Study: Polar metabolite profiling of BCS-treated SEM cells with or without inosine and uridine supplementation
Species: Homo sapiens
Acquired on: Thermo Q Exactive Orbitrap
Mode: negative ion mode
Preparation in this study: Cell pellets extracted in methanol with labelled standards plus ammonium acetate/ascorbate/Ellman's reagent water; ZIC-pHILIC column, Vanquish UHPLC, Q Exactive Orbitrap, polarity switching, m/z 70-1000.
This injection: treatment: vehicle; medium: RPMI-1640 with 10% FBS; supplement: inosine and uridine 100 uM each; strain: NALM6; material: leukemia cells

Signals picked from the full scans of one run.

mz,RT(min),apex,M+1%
170.834,16.05,6.3e4,-
383.983,16.05,4.7e4,-
253.002,16.05,4.0e4,-
269.131,16.05,2.8e4,-
89.024,16.07,6.9e5,-
80.965,16.07,5.7e5,-
326.052,16.07,8.3e4,-
187.026,16.07,3.3e4,-
100.004,16.07,3.2e4,-
77.970,16.07,3.1e4,-
261.966,16.09,3.0e5,-
244.987,16.09,3.2e4,-
277.057,16.09,2.8e4,-
393.999,16.11,9.2e4,-
395.000,16.11,4.5e4,-
199.026,16.11,3.5e4,-
235.122,16.11,2.7e4,-
143.036,16.13,3.0e4,-
90.028,16.13,2.8e4,-
406.903,16.15,1.6e5,-
431.970,16.15,1.1e5,-
533.059,16.15,9.3e4,-
188.987,16.15,4.5e4,-
532.062,16.15,2.8e4,-
110.026,16.17,3.5e5,-
197.997,16.17,3.4e4,-
185.970,16.17,3.0e4,-
151.041,16.17,2.7e4,-
442.962,16.19,6.3e4,-
236.912,16.19,5.0e4,-
468.959,16.19,3.7e4,-
276.932,16.19,3.2e4,-
433.932,16.21,4.2e4,-
398.967,16.21,2.9e4,-
136.941,16.21,2.7e4,-
215.014,16.23,4.1e4,-
333.019,16.23,3.1e4,-
169.027,16.23,2.7e4,-
128.037,16.25,1.1e6,-
273.883,16.25,5.0e4,-
389.986,16.25,3.8e4,-
85.004,16.25,3.3e4,-
334.003,16.25,2.7e4,-
129.021,16.27,1.4e6,-
168.837,16.27,4.2e4,-
83.025,16.27,2.9e4,-
200.009,16.27,2.7e4,-
360.971,16.29,2.8e4,-
165.032,16.29,2.7e4,-
692.017,16.31,5.1e4,-
407.902,16.31,4.5e4,-
283.961,16.33,6.8e4,-
282.993,16.33,3.9e4,-
260.873,16.33,3.6e4,-
256.976,16.33,2.9e4,-
369.988,16.35,2.2e5,15
312.894,16.35,3.9e4,-
229.987,16.37,3.3e4,-
153.993,16.39,2.7e4,-
80.965,16.41,5.1e5,-
394.944,16.41,4.5e4,-
197.997,16.41,3.7e4,-
329.925,16.41,3.2e4,-
173.047,16.43,3.4e4,-
401.960,16.49,1.2e6,16
425.971,16.49,7.8e5,15
175.018,16.49,5.0e4,-
288.909,16.49,4.7e4,-
370.944,16.49,3.1e4,-
250.948,16.51,1.1e5,-
196.980,16.51,3.5e4,-
484.879,16.51,3.4e4,-
414.845,16.51,3.3e4,-
158.977,16.53,3.7e5,-
399.021,16.53,5.5e4,-
134.962,16.55,4.5e4,-
408.899,16.55,2.8e4,-
112.990,16.57,1.8e5,-
175.018,16.57,4.9e4,-
398.967,16.57,3.0e4,-
80.965,16.59,5.2e5,-
178.035,16.59,2.7e4,-
89.024,16.61,6.5e5,-
136.941,16.63,3.0e4,-
357.010,16.65,3.9e4,-
128.037,16.67,9.5e5,-
197.997,16.67,3.7e4,-
550.919,16.67,2.8e4,-
328.925,16.69,1.6e5,-
398.956,16.69,3.2e4,-
392.863,16.71,3.7e4,-
286.987,16.71,2.8e4,-
89.024,16.75,6.5e5,-
80.965,16.75,5.1e5,-
112.989,16.75,1.6e5,-
145.016,16.77,5.2e5,-
76.970,16.77,3.5e5,-
313.931,16.77,4.4e4,-
132.869,16.79,1.3e5,-
210.932,16.79,7.8e4,-
286.912,16.81,9.4e4,-
310.902,16.81,6.5e4,-
129.021,16.83,1.3e6,-
128.037,16.83,9.5e5,-
208.935,16.83,1.8e5,-
136.864,16.83,4.5e4,-
417.031,16.89,4.3e4,-
394.944,16.89,4.1e4,-
197.980,16.89,2.8e4,-
235.954,16.91,3.4e4,-
128.037,16.94,9.7e5,-
80.965,17.00,5.0e5,-
129.021,17.02,1.2e6,-
138.943,17.04,3.2e4,-
128.037,17.10,9.0e5,-
80.965,17.10,4.4e5,-
128.037,17.18,1.0e6,-
89.024,17.18,6.3e5,-
80.965,17.18,5.2e5,-
127.005,17.18,3.8e5,-
396.970,17.22,9.5e4,-
320.896,17.22,7.3e4,-
112.990,17.24,1.7e5,-
99.009,17.28,4.5e5,-
122.969,17.32,3.1e5,-
360.888,17.36,2.7e4,-
